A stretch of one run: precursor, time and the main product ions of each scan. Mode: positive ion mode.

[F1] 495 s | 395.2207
BIG PEAKS (over 33%) | 148.9641, 170.9958, 174.9903, 176.9865, 189.0049
MID-SIZE PEAKS (8 to 33%) | 161.0113, 172.9972, 191.0200, 199.0257, 203.0279

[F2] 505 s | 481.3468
BIG PEAKS (over 33%) | 322.2572, 481.3439
MID-SIZE PEAKS (8 to 33%) | 140.1074, 172.0793, 264.2672, 323.2595, 332.3293, 378.3383
SMALL PEAKS (up to 8%) | 288.2675, 324.2573

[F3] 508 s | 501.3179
BIG PEAKS (over 33%) | 324.2729, 501.3222
MID-SIZE PEAKS (8 to 33%) | 188.0359, 190.0371, 266.2830, 325.2742, 398.3096
SMALL PEAKS (up to 8%) | 116.0548, 290.2804, 407.3066

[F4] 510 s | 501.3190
BIG PEAKS (over 33%) | 324.2708
MID-SIZE PEAKS (8 to 33%) | 142.0319, 156.0646, 266.2852, 290.2814, 307.2444, 310.2558, 325.2717, 352.3006, 501.3241

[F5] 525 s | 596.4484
BIG PEAKS (over 33%) | 324.2714, 437.3555
MID-SIZE PEAKS (8 to 33%) | 172.0797, 266.2843, 392.3455, 438.3566
SMALL PEAKS (up to 8%) | 86.1020, 101.0403, 245.1839, 439.3529

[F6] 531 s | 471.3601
BIG PEAKS (over 33%) | 312.2713
MID-SIZE PEAKS (8 to 33%) | 172.0788, 254.2844, 255.2873, 258.1911, 295.2432, 313.2764, 322.3484, 368.3502, 471.3615

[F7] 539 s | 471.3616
BIG PEAKS (over 33%) | 254.2824, 312.2715
MID-SIZE PEAKS (8 to 33%) | 116.0536, 172.0782, 295.2432, 313.2754, 322.3475, 326.2881, 368.3542, 471.3671

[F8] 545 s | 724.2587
BIG PEAKS (over 33%) | 683.2321, 684.2368, 685.2336
MID-SIZE PEAKS (8 to 33%) | 686.2370
SMALL PEAKS (up to 8%) | 101.0701, 415.1123, 629.1764, 667.2017, 668.2216, 669.1972

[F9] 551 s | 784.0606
BIG PEAKS (over 33%) | 117.0891, 175.1336, 233.1796, 389.2513, 447.2929, 448.2945, 563.3828, 621.4208, 679.4619
MID-SIZE PEAKS (8 to 33%) | 273.1797

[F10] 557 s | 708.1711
BIG PEAKS (over 33%) | 708.1687
MID-SIZE PEAKS (8 to 33%) | 184.0748, 286.0106, 301.0586, 358.0657, 359.0201, 359.0682, 361.0240
SMALL PEAKS (up to 8%) | 356.0773, 357.0620

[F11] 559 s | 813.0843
BIG PEAKS (over 33%) | 117.0894, 157.1268, 175.1332, 389.2504, 447.2910, 505.3322, 563.3824, 621.4195, 622.4210, 679.4638

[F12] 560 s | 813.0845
BIG PEAKS (over 33%) | 117.0904, 175.1308, 233.1739, 447.2945, 505.3396, 563.3849, 621.4152, 679.4608, 737.5045, 795.5491

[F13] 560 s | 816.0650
BIG PEAKS (over 33%) | 816.0621
MID-SIZE PEAKS (8 to 33%) | 215.1435, 331.2104, 389.2484, 447.2905, 563.3825, 621.4158, 679.4553, 737.5045
SMALL PEAKS (up to 8%) | 505.3612

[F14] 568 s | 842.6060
BIG PEAKS (over 33%) | 175.1330, 389.2541, 447.2897, 505.3369, 506.3440, 563.3804, 621.4177, 622.4188, 679.4648, 737.4995

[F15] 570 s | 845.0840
BIG PEAKS (over 33%) | 845.0823
MID-SIZE PEAKS (8 to 33%) | 175.1321, 447.2949, 505.3455, 563.3713, 679.4595, 795.5438
SMALL PEAKS (up to 8%) | 621.4128, 679.5115, 737.5011

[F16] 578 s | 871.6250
BIG PEAKS (over 33%) | 117.0919, 175.1342, 389.2511, 447.2979, 505.3416, 563.3791, 621.4246, 679.4587, 737.5133, 795.5463

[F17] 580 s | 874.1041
BIG PEAKS (over 33%) | 874.1080
MID-SIZE PEAKS (8 to 33%) | 117.0901, 447.2891, 505.3377, 563.3694, 564.3822, 621.4159, 679.4635, 795.5385, 853.6045

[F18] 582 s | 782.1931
BIG PEAKS (over 33%) | 782.1952
MID-SIZE PEAKS (8 to 33%) | 299.0584, 356.0750, 357.0664, 359.0659, 361.0302, 372.1008
SMALL PEAKS (up to 8%) | 239.0991, 330.7124, 355.0628

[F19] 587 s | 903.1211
BIG PEAKS (over 33%) | 903.1246
MID-SIZE PEAKS (8 to 33%) | 175.1331, 233.1753, 331.2155, 389.2536, 447.2907, 563.3726, 621.4131, 680.4676, 737.5009

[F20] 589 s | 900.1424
BIG PEAKS (over 33%) | 117.0944, 447.2911, 505.3340, 563.3808, 621.4216, 679.4660, 680.4660, 737.5063, 795.5385, 853.5900

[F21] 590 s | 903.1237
BIG PEAKS (over 33%) | 903.1220
MID-SIZE PEAKS (8 to 33%) | 389.2491, 447.2964, 505.3431, 563.3729, 679.4568, 737.4989, 795.5375
SMALL PEAKS (up to 8%) | 291.2172, 680.4713

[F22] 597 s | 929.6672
BIG PEAKS (over 33%) | 175.1326, 186.1226, 233.1705, 389.2561, 505.3386, 621.4149, 679.4650, 737.5013, 795.5458, 853.5811

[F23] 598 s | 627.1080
BIG PEAKS (over 33%) | 389.2450, 409.2670, 447.2939, 448.2948, 487.3199, 505.3396, 506.3417, 563.3762, 564.3760, 621.4214

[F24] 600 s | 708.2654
BIG PEAKS (over 33%) | 667.2403, 668.2399, 669.2339
MID-SIZE PEAKS (8 to 33%) | 651.2062, 670.2340, 671.2172, 685.2478
SMALL PEAKS (up to 8%) | 653.2081, 667.7424, 687.2415

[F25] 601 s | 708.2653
BIG PEAKS (over 33%) | 667.2356, 669.2322
MID-SIZE PEAKS (8 to 33%) | 651.2084, 668.2394, 670.2386, 685.2465
SMALL PEAKS (up to 8%) | 433.1212, 611.1746, 667.7363, 668.7411

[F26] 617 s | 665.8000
BIG PEAKS (over 33%) | 380.2453, 389.2526, 409.2706, 447.2927, 496.3307, 505.3338, 563.3752, 564.3780, 621.4188
MID-SIZE PEAKS (8 to 33%) | 622.4204

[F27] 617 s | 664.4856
BIG PEAKS (over 33%) | 136.0657, 389.2500, 390.2566, 438.2885, 447.2929, 467.3069, 505.3384, 506.3407, 563.3781, 621.4213

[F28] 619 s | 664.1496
BIG PEAKS (over 33%) | 136.0592, 389.2488, 438.2864, 447.2897, 467.3090, 505.3369, 506.3347, 563.3704, 583.3795, 621.4189

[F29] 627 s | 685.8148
BIG PEAKS (over 33%) | 389.2528, 409.2679, 438.2871, 447.2932, 496.3248, 505.3343, 563.3768, 621.4196, 679.4676, 680.4618

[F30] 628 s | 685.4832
BIG PEAKS (over 33%) | 389.2497, 438.2871, 447.2936, 505.3393, 563.3808, 621.4179, 679.4586
MID-SIZE PEAKS (8 to 33%) | 467.3087, 525.3530, 622.4245

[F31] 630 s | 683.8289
BIG PEAKS (over 33%) | 117.0905, 175.1346, 389.2524, 438.2888, 447.2927, 467.3092, 505.3298, 563.3745, 621.4225, 679.4577

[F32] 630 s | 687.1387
BIG PEAKS (over 33%) | 687.1349
MID-SIZE PEAKS (8 to 33%) | 389.2521, 438.2862, 447.2914, 496.3289, 505.3322, 563.3740, 621.4246, 679.4633
SMALL PEAKS (up to 8%) | 409.2765

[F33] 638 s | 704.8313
BIG PEAKS (over 33%) | 233.1762, 389.2501, 438.2870, 447.2946, 467.3024, 496.3279, 503.3193, 505.3333, 563.3795, 679.4628

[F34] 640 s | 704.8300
BIG PEAKS (over 33%) | 175.1331, 233.1752, 331.2073, 438.7862, 447.2905, 496.8400, 505.3292, 563.3741, 621.4253, 679.4589

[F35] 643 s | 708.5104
BIG PEAKS (over 33%) | 495.2648, 551.3298, 607.3904, 608.3948, 663.4507, 706.1575, 706.4841
MID-SIZE PEAKS (8 to 33%) | 496.2639, 552.3325, 664.4558

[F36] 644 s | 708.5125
BIG PEAKS (over 33%) | 495.2656, 551.3278, 552.3330, 607.3896, 663.4528
MID-SIZE PEAKS (8 to 33%) | 439.2038, 496.2711, 608.3922, 664.4558, 706.4804

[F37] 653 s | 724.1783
BIG PEAKS (over 33%) | 233.1771, 380.2480, 389.2505, 447.2946, 505.3338, 506.3322, 525.3502, 563.3749, 621.4206, 679.4601

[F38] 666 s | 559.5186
BIG PEAKS (over 33%) | 559.5167
SMALL PEAKS (up to 8%) | 80.9524, 132.9845, 140.9038, 185.8896, 194.0246, 200.9549, 202.9255, 226.9537, 318.9926

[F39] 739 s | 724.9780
BIG PEAKS (over 33%) | 701.9596
MID-SIZE PEAKS (8 to 33%) | 582.0126, 681.9556, 683.9540, 685.9439, 702.9606, 703.9585, 711.9562
SMALL PEAKS (up to 8%) | 602.0174, 713.9611

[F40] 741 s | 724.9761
BIG PEAKS (over 33%) | 701.9610, 703.9609
MID-SIZE PEAKS (8 to 33%) | 681.9509, 683.9537, 702.9669, 711.9614
SMALL PEAKS (up to 8%) | 582.0190, 685.9496, 704.9680, 713.9611

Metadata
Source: Mus musculus
Mass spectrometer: impact
Material: caecum tissue
Extract: methanol-water (1:1)
Health: healthy
Method: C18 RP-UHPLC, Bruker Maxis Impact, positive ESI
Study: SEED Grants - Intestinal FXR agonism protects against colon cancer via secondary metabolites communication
